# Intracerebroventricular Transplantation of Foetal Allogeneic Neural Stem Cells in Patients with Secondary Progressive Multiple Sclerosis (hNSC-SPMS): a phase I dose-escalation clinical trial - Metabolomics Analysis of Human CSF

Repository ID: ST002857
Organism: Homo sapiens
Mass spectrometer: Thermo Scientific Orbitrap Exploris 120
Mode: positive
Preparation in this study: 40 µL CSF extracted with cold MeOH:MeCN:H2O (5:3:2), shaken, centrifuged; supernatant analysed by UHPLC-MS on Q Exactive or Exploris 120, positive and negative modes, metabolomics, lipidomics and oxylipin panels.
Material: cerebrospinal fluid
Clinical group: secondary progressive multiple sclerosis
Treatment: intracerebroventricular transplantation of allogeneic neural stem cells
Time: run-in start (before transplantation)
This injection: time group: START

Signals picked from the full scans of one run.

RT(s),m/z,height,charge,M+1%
36,71.5294,1.5e6,-,-
36,82.0139,1.4e6,1,9
36,84.0377,1.3e6,-,-
36,129.0202,1.3e6,1,9
36,91.0449,1.1e6,-,-
36,146.0299,9.1e5,1,16
36,83.0385,6.5e6,1,1
36,94.5457,3.5e6,-,-
36,91.5425,1.3e6,-,-
37,94.5467,2.7e6,-,-
37,169.0458,9.7e5,1,12
37,147.1128,2.3e6,1,6
38,318.9374,1.3e6,1,27
38,386.9249,1.0e6,1,28
38,454.9124,9.0e5,1,27
38,204.9570,3.6e6,1,11
38,272.9444,8.2e6,1,11
38,340.9319,4.5e6,1,12
38,680.8694,2.8e6,1,25
39,408.9194,4.9e6,1,16
39,476.9069,3.8e6,1,17
39,544.8945,3.4e6,1,20
39,612.8819,2.9e6,1,22
39,748.8568,2.4e6,1,30
39,759.8540,1.8e6,1,27
39,816.8444,1.7e6,1,31
39,725.8605,1.7e6,1,50
39,691.8666,1.6e6,2,42
39,861.8349,1.4e6,1,47
39,884.8317,1.4e6,1,37
39,498.9014,2.0e7,1,8
39,634.8765,1.8e7,1,10
39,566.8889,1.7e7,1,9
39,702.8639,1.5e7,1,12
39,770.8513,1.2e7,1,13
39,838.8387,9.0e6,-,-
39,425.2148,6.7e6,1,19
39,906.8263,5.5e6,-,-
39,668.8703,5.3e6,-,-
39,736.8577,5.1e6,-,-
39,804.8451,3.6e6,-,-
39,600.8827,2.5e6,-,-
39,353.2663,1.9e6,1,19
39,793.8477,1.9e6,1,45
39,559.1316,1.6e6,1,37
39,446.8879,1.6e6,-,-
39,827.8416,1.5e6,1,29
39,657.8730,1.3e6,1,58
39,485.1127,1.2e6,1,34
39,737.3592,1.2e6,-,-
39,895.8290,1.1e6,1,39
39,669.3720,1.0e6,-,-
39,929.8228,1.0e6,1,46
39,514.8753,9.2e5,-,-
39,226.9514,1.1e8,1,4
39,90.9768,3.3e7,1,1
39,430.9138,2.9e7,1,7
39,362.9264,2.8e7,1,5
39,158.9641,2.5e7,1,2
39,294.9390,1.0e7,1,4
39,242.9255,4.1e6,-,-
39,135.0029,1.8e6,-,-
39,270.9777,1.5e6,-,-
39,378.9003,1.5e6,-,-
39,582.8629,1.0e6,-,-
39,633.1506,9.7e5,1,54
39,420.8851,9.6e6,-,-
39,352.8976,8.3e6,-,-
39,354.8947,2.4e6,-,-
40,216.9227,4.0e7,1,2
40,342.8688,4.8e6,-,-
40,400.8274,4.4e6,-,-
40,344.8659,3.1e6,-,-
40,468.8149,2.9e6,-,-
40,219.0828,2.7e6,-,-
40,470.8120,2.6e6,-,-
40,284.9101,2.0e6,-,-
40,218.0999,2.0e6,-,-
40,232.8966,1.9e6,-,-
40,404.8215,1.2e6,-,-
40,189.1597,1.1e6,-,-
40,197.1009,1.1e6,-,-
40,392.7957,5.1e6,-,-
40,402.8245,3.9e6,-,-
40,390.7986,3.8e6,-,-
40,332.8400,3.4e6,-,-
40,334.8371,3.2e6,-,-
40,274.8813,3.2e6,-,-
40,394.7927,2.6e6,-,-
40,458.7862,2.2e6,-,-
40,518.7419,2.2e6,-,-
40,276.8784,2.1e6,-,-
40,528.7707,1.9e6,-,-
40,576.7006,1.7e6,-,-
40,520.7389,1.5e6,-,-
40,516.7449,1.3e6,-,-
40,148.9353,1.3e6,-,-
40,578.6977,1.2e6,-,-
40,336.8341,1.1e6,-,-
40,574.7036,9.9e5,-,-
40,636.6563,9.7e5,-,-
40,634.6593,9.4e5,-,-
40,80.9479,2.5e7,-,-
40,206.8939,1.2e7,-,-
40,82.9450,9.8e6,-,-
40,208.8909,7.7e6,-,-
40,264.8525,5.4e6,-,-
40,266.8495,5.2e6,-,-
40,324.8082,5.1e6,-,-
40,322.8112,3.7e6,-,-
40,450.7543,3.4e6,-,-
40,326.8053,2.6e6,-,-
40,508.7130,2.2e6,-,-
40,452.7515,2.1e6,-,-
40,448.7573,2.0e6,-,-
40,510.7101,1.9e6,-,-
40,568.6687,1.8e6,-,-
40,268.8466,1.7e6,-,-
40,566.6717,1.7e6,-,-
40,626.6277,1.4e6,-,-
40,210.8880,1.3e6,-,-
40,506.7159,1.2e6,-,-
40,222.8678,1.1e6,-,-
40,256.8207,1.1e7,-,-
40,254.8237,8.8e6,-,-
40,314.7794,5.6e6,-,-
40,382.7669,5.5e6,-,-
40,258.8177,5.4e6,-,-
40,198.8621,4.8e6,-,-
40,196.8651,4.7e6,-,-
40,440.7255,4.3e6,-,-
40,316.7764,3.6e6,-,-
40,312.7823,3.6e6,-,-
40,138.9065,3.5e6,-,-
40,384.7639,3.4e6,-,-
40,380.7698,3.2e6,-,-
40,442.7226,2.9e6,-,-
40,500.6813,2.5e6,-,-
40,498.6842,2.5e6,-,-
40,96.9219,2.4e6,-,-
40,140.9035,2.3e6,-,-
40,438.7285,2.2e6,-,-
40,558.6399,1.9e6,-,-
40,428.6996,1.9e6,-,-
40,556.6429,1.7e6,-,-
40,200.8592,1.7e6,-,-
40,606.5699,1.4e6,-,-
40,444.7196,1.4e6,-,-
40,502.6784,1.3e6,-,-
40,616.5986,1.3e6,-,-
40,318.7734,1.3e6,-,-
40,560.6370,1.2e6,-,-
40,496.6873,1.2e6,-,-
40,386.7609,1.1e6,-,-
40,260.8148,1.1e6,-,-
40,388.7120,1.0e6,-,-
40,614.6017,9.5e5,-,-
41,191.0402,7.3e6,1,5
41,372.7380,5.3e6,-,-
41,374.7350,4.4e6,-,-
41,430.6966,4.2e6,-,-
41,432.6937,3.9e6,-,-
41,370.7409,2.7e6,-,-
41,490.6524,2.6e6,-,-
41,488.6554,2.4e6,-,-
41,434.6907,2.1e6,-,-
41,492.6495,1.8e6,-,-
41,548.6112,1.8e6,-,-
41,376.7321,1.7e6,-,-
41,188.1757,1.6e6,-,-
41,248.9989,1.6e6,-,-
41,225.0345,1.5e6,-,-
41,546.6141,1.3e6,-,-
41,550.6082,1.2e6,-,-
41,306.9576,1.1e6,-,-
41,364.9161,1.1e6,-,-
41,608.5669,1.1e6,-,-
41,782.4426,1.1e6,-,-
41,366.9132,1.1e6,-,-
41,780.4457,9.6e5,-,-
41,486.6583,8.9e5,-,-
41,203.0525,8.8e7,1,7
41,147.0764,2.0e7,1,5
41,104.1071,1.9e7,1,5
41,196.1179,1.6e7,1,7
41,205.0681,1.2e7,1,6
41,169.0583,8.3e6,1,5
41,383.1159,4.4e6,1,13
41,175.0576,4.2e6,-,-
41,494.8428,3.8e6,1,6
41,175.1189,3.7e6,-,-
41,219.0265,3.5e6,-,-
41,492.8459,2.3e6,-,-
41,140.0682,2.2e6,-,-
41,120.0656,1.5e6,-,-
41,188.1393,1.2e6,-,-
41,670.7160,1.1e6,-,-
41,151.0478,1.0e6,-,-
41,552.8016,9.8e5,-,-
41,668.7188,9.3e5,-,-
41,164.0294,8.9e5,-,-
41,162.1124,4.2e7,1,8
41,114.0663,3.7e7,1,4
41,160.0968,5.9e6,-,-
41,318.9698,4.0e6,1,7
41,188.1029,3.1e6,-,-
41,376.9284,3.1e6,-,-
41,378.9255,2.8e6,1,5
41,261.0112,9.1e5,-,-
42,132.0768,2.7e7,1,4
42,227.1250,1.8e7,-,-
42,74.0601,1.6e7,-,-
42,136.0482,4.4e6,-,-
42,249.1070,9.7e5,-,-
42,181.0083,2.8e6,-,-
42,121.0721,2.8e6,-,-
42,154.0587,2.3e6,-,-
42,166.0840,1.9e6,1,16
42,257.1608,1.1e6,-,-
42,215.0162,3.4e7,1,7
42,144.1019,3.3e7,1,8
42,204.1230,2.4e7,1,10
42,118.0864,1.6e7,1,6
42,236.9981,1.5e7,1,6
42,182.0811,7.1e6,1,10
42,169.0356,5.7e6,1,5
42,247.0424,5.1e6,1,7
42,229.1546,4.9e6,1,10
42,241.1546,3.8e6,1,11
42,160.1332,2.5e6,-,-
42,150.0583,2.3e6,-,-
42,275.1714,2.1e6,-,-
42,262.1285,2.0e6,-,-
42,230.1863,1.4e6,-,-
42,435.0123,1.4e6,-,-
42,165.0546,1.3e6,-,-
42,144.9821,1.0e6,-,-
42,218.1386,9.8e5,-,-
42,267.0587,9.2e5,-,-
43,132.1019,2.0e7,1,7
43,166.0862,5.9e6,1,5
43,130.0500,5.4e6,1,5
43,261.0581,4.0e6,1,7
43,86.0966,3.0e6,-,-
43,173.0784,2.9e6,1,8
43,72.0807,1.6e6,-,-
43,217.1046,8.4e6,1,9
43,80.9479,2.0e6,-,-
43,195.1227,1.3e6,1,9
44,181.0719,1.4e6,1,7
44,261.1308,1.5e6,1,11
48,172.9563,2.7e6,1,4
52,172.9769,1.0e6,-,-
54,169.0356,2.5e6,-,-
54,215.0161,3.4e7,1,6
54,287.9801,8.8e6,1,8
54,438.9807,6.0e6,1,14
54,150.0584,3.2e6,1,5
54,210.0608,2.8e6,-,-
54,129.0184,1.2e6,-,-
54,437.9730,1.2e6,-,-
55,130.0500,3.1e6,1,5
55,371.1013,1.8e6,-,-
55,182.0811,8.7e6,1,9
55,165.0546,1.7e6,1,9
59,331.2844,1.6e6,-,-
60,132.1020,9.8e6,1,7
60,86.0966,1.4e6,1,3
81,100.5101,9.0e5,-,-
84,87.0042,1.5e6,-,-
86,158.9613,1.4e6,-,-
86,404.2361,1.2e6,-,-
86,99.5124,2.1e6,-,-
88,166.0863,5.0e6,-,-
91,159.9692,1.5e6,-,-
95,77.9988,1.0e6,-,-
104,217.1046,2.5e6,1,9
104,195.1227,1.2e6,1,8
104,384.1151,2.7e6,1,17
105,181.0720,2.0e7,1,8
105,159.0258,1.6e6,2,14
105,271.0414,1.1e6,-,-
106,121.9663,2.2e6,1,2
106,261.1309,1.2e7,1,11
106,239.1489,1.2e7,1,11
106,185.1284,4.3e6,1,8
106,284.2068,3.2e6,1,13
106,207.1104,2.5e6,1,9
106,256.1755,2.4e6,-,-
107,172.1332,6.1e7,1,10
107,205.0972,1.7e7,1,12
107,188.0706,1.4e7,1,11
107,154.1227,4.0e6,-,-
107,99.0138,1.9e6,-,-
107,181.0720,1.8e7,1,7
107,300.2018,4.1e6,1,11
107,305.1572,4.1e6,1,13
107,283.1752,3.2e6,-,-
107,95.0606,2.3e6,1,4
107,74.0965,2.1e6,-,-
107,99.5124,1.7e6,-,-
107,328.2331,9.9e5,-,-
108,344.2280,2.5e6,-,-
108,99.5123,1.5e6,-,-
108,349.1833,1.1e6,-,-
108,231.1203,1.9e6,-,-
108,388.2543,1.8e6,-,-
108,209.1384,1.4e6,-,-
108,158.1176,1.3e6,-,-
109,130.1592,3.2e6,1,7
109,432.2805,1.3e6,-,-
109,245.0996,1.1e6,-,-
109,520.3330,1.3e6,-,-
109,275.1465,1.3e6,-,-
109,253.1646,1.2e6,-,-
109,476.3068,1.1e6,-,-
110,241.2036,2.0e6,-,-
110,114.0915,1.0e6,-,-
110,195.0877,2.0e7,1,9
110,197.1284,2.3e6,-,-
110,229.1047,1.7e6,-,-
110,243.1203,1.0e6,-,-
110,423.2751,1.3e6,-,-
110,202.0475,3.0e6,-,-
110,180.0995,2.5e6,-,-
110,163.0390,2.0e6,-,-
110,215.1254,1.7e6,-,-
110,158.1176,1.2e6,-,-
111,245.1360,1.2e6,-,-
111,223.1540,1.0e6,-,-
111,98.5122,3.2e7,-,-
111,89.5069,1.8e7,-,-
111,273.1309,3.3e6,-,-
111,146.0601,1.4e6,-,-
111,90.0085,1.1e6,-,-
112,171.0992,2.1e6,-,-
112,97.5146,1.9e6,-,-
112,118.5278,1.4e6,-,-
113,113.9638,6.7e6,-,-
113,99.5124,1.3e6,-,-
113,211.1441,1.0e6,1,15
113,88.5092,1.0e6,-,-
113,110.5205,8.9e5,-,-
113,403.2328,5.4e6,-,-
113,194.1152,3.3e7,1,10
113,172.1332,2.8e7,1,10
113,155.1067,2.4e6,1,11
113,173.1172,2.0e6,-,-
113,74.0964,1.7e6,-,-
113,109.1014,1.3e6,-,-
113,239.0890,9.4e5,-,-
113,272.0580,8.9e5,-,-
114,131.9744,1.2e6,-,-
114,425.2148,1.8e6,-,-
114,251.1854,1.3e6,-,-
114,273.1673,4.3e6,1,13
114,110.0202,3.1e7,-,-
114,154.9902,6.5e6,1,5
114,110.5218,2.8e6,-,-
114,208.1308,9.3e5,-,-
115,109.0226,2.0e6,-,-
115,283.1152,1.3e6,-,-
115,274.1050,1.5e6,-,-
115,252.1231,1.4e6,-,-
116,99.5124,9.7e5,-,-
116,111.0204,3.6e6,-,-
116,112.0181,1.5e6,-,-
116,182.9851,1.0e7,1,5
116,167.0554,7.5e6,1,5
116,149.0449,6.1e6,1,4
116,141.9587,4.5e6,1,3
116,190.0714,3.9e6,1,5
116,284.0564,3.2e6,-,-
117,186.1488,1.2e6,1,9
117,208.1308,1.1e6,-,-
117,331.2093,1.7e6,1,16
117,185.1148,5.2e6,1,8
117,163.1329,1.3e6,1,9
117,420.7641,9.3e5,-,-
118,257.1360,1.6e6,-,-
118,406.7480,2.9e6,2,47
118,229.1410,2.1e6,1,9
118,419.7559,1.1e6,2,57
118,207.1591,9.5e5,-,-
119,114.0735,1.5e7,-,-
119,233.0785,7.4e6,-,-
119,149.0597,1.2e6,-,-
119,274.2741,3.4e6,1,17
119,216.1958,1.7e6,-,-
119,407.7566,1.0e6,2,56
120,200.1645,4.0e6,1,12
120,222.1465,3.5e6,1,9
120,144.9822,2.5e7,1,5
120,226.1802,2.9e6,-,-
120,244.1908,2.2e6,1,15
120,266.1727,1.2e6,-,-
121,427.2668,2.9e6,1,27
121,387.2742,8.9e5,1,32
121,171.1492,9.9e5,-,-
121,178.0993,4.2e6,-,-
